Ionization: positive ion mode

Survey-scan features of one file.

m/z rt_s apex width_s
153.071 579 2.2e5 21
172.061 579 2.0e5 25
107.065 579 1.5e5 7
165.114 579 1.5e5 146
175.071 579 1.3e5 15
98.984 581 4.7e5 9
130.089 581 4.1e5 20
368.091 581 3.5e5 16
346.062 581 1.3e5 15
130.065 581 8.4e4 18
399.130 582 2.5e5 10
184.101 582 1.8e5 12
148.042 582 1.5e5 12
71.072 582 1.4e5 13
148.074 582 1.4e5 15
675.174 582 1.3e5 9
154.078 582 1.2e5 15
129.139 582 8.8e4 26
86.096 584 4.1e5 13
130.011 584 3.8e5 6
80.973 584 2.3e5 10
148.072 584 2.1e5 15
244.165 584 1.8e5 29
194.085 584 1.8e5 23
148.040 584 1.7e5 18
367.094 584 1.7e5 18
166.026 584 1.7e5 19
173.201 584 1.6e5 100
113.107 584 1.5e5 22
297.588 584 1.4e5 12
353.108 585 2.5e5 13
88.076 585 2.5e5 648
696.203 585 1.8e5 10
353.096 585 1.6e5 15
396.164 585 1.2e5 16
550.206 587 2.8e5 7
71.073 587 2.7e5 9
317.082 587 2.4e5 13
337.135 587 2.1e5 18
183.809 587 2.1e5 18
500.149 587 2.0e5 7
536.165 587 1.4e5 18
128.143 587 9.3e4 18
284.032 587 9.3e4 12
184.060 588 4.8e5 10
122.096 588 3.9e5 209
378.123 588 2.2e5 10
263.050 588 2.2e5 12
184.337 588 2.0e5 16
74.096 588 1.8e5 96
566.105 588 1.6e5 19
551.158 588 1.4e5 13
420.072 588 1.1e5 15
146.165 590 4.5e5 28
242.126 590 4.1e5 18
184.098 590 3.7e5 19
189.196 590 3.3e5 71
148.080 590 3.1e5 25
265.111 590 2.5e5 32
129.102 590 1.2e5 4
111.055 590 1.1e5 12
371.315 590 7.6e4 18
222.029 591 5.0e5 16
446.068 591 1.8e5 16
331.076 593 6.9e4 10
184.143 594 2.3e5 9
263.054 594 2.1e5 16
264.047 594 1.7e5 16
307.063 594 1.3e5 7
172.153 594 1.2e5 510
264.054 594 1.0e5 16
561.135 594 1.0e5 9
81.045 594 8.2e4 75
132.121 594 6.5e4 30
414.104 595 3.0e5 28
400.050 595 1.1e5 9
130.159 595 9.8e4 51
358.122 595 8.4e4 9
399.250 595 6.8e4 25
141.018 595 6.4e4 33
386.054 597 1.8e5 7
336.140 597 1.6e5 13
345.105 597 1.6e5 16
92.046 597 1.4e5 10
178.123 597 1.3e5 175
234.108 597 1.1e5 19
228.090 597 9.0e4 16
247.092 597 7.6e4 27
336.103 597 6.9e4 21
175.090 597 4.4e4 46
143.082 597 4.3e4 168
306.058 598 1.8e5 9
280.102 598 1.7e5 27
416.053 598 1.2e5 18
102.128 598 1.2e5 94
572.065 598 1.1e5 9
183.811 598 1.0e5 21
116.034 598 9.2e4 16
290.269 598 7.9e4 172
371.022 598 7.2e4 16
262.092 598 6.2e4 22
132.077 598 5.5e4 13
302.063 598 4.6e4 9
380.032 598 4.3e4 10
364.072 600 3.6e5 13
250.998 600 2.3e5 15
375.002 600 1.9e5 13
311.069 600 1.3e5 9
561.012 600 1.3e5 10
234.097 600 1.1e5 19
80.973 600 1.0e5 9
363.076 600 8.8e4 12
184.339 600 8.6e4 10
361.087 600 8.1e4 21
231.074 600 7.8e4 10
274.274 600 6.0e4 24
178.159 600 5.9e4 34
207.124 600 4.6e4 71
155.082 600 4.5e4 9
398.051 600 4.4e4 15
82.014 600 4.4e4 15
184.009 601 4.4e5 16
367.016 601 4.2e5 10
388.998 601 1.9e5 13
184.099 601 1.7e5 6
166.063 601 1.3e5 9
367.004 601 1.1e5 12
357.038 601 9.4e4 13
205.191 601 7.7e4 65
134.081 601 6.3e4 10
352.024 601 6.2e4 9
214.071 601 5.3e4 18
463.089 601 5.0e4 18
140.011 603 4.1e5 13
353.020 603 2.4e5 12
346.070 603 1.3e5 10
251.185 603 1.3e5 490
214.047 603 1.3e5 10
272.980 603 1.2e5 16
339.103 603 1.0e5 25
181.083 603 1.0e5 10
218.079 603 9.4e4 9
390.962 603 9.2e4 12
166.077 603 9.2e4 15
210.977 603 9.1e4 9
155.011 603 9.0e4 12
539.018 603 8.8e4 10
71.073 603 8.7e4 9
213.160 603 8.6e4 506
151.097 603 6.5e4 74
374.006 603 5.7e4 10
309.227 603 5.5e4 66
130.011 603 5.2e4 27
170.118 603 5.0e4 74
159.186 603 4.8e4 79
199.017 603 4.8e4 9
123.100 603 4.8e4 21
190.047 604 2.2e5 12
611.102 604 2.1e5 13
450.117 604 1.8e5 13
216.985 604 1.5e5 21
189.051 604 1.3e5 24
264.107 604 1.1e5 9
136.112 604 9.3e4 40
405.001 604 8.7e4 9
310.113 604 7.8e4 16
391.098 604 7.8e4 18
184.095 604 7.7e4 10
321.092 604 7.6e4 16
362.071 604 7.0e4 25
794.036 604 6.8e4 7
296.131 604 6.7e4 19
426.983 604 6.6e4 10
166.014 604 6.3e4 19
132.102 604 6.3e4 37
72.044 604 6.0e4 34
489.115 606 4.5e5 15
184.141 606 2.7e5 12
622.033 606 2.0e5 12
600.050 606 1.8e5 10
313.143 606 8.4e4 51
519.179 606 7.7e4 36
130.046 606 7.0e4 24
421.335 606 5.4e4 66
114.055 606 5.4e4 126
113.071 606 5.0e4 123
126.055 606 4.9e4 56
143.045 606 4.9e4 54
630.017 606 4.8e4 10
147.056 606 4.7e4 25
190.071 606 4.5e4 19
465.992 606 4.3e4 16
431.072 606 4.2e4 12
232.093 607 1.4e5 28
855.064 607 1.1e5 15
350.089 607 8.2e4 16
167.068 607 7.9e4 22
232.081 607 7.8e4 33
608.037 607 7.7e4 15
266.106 607 7.0e4 52
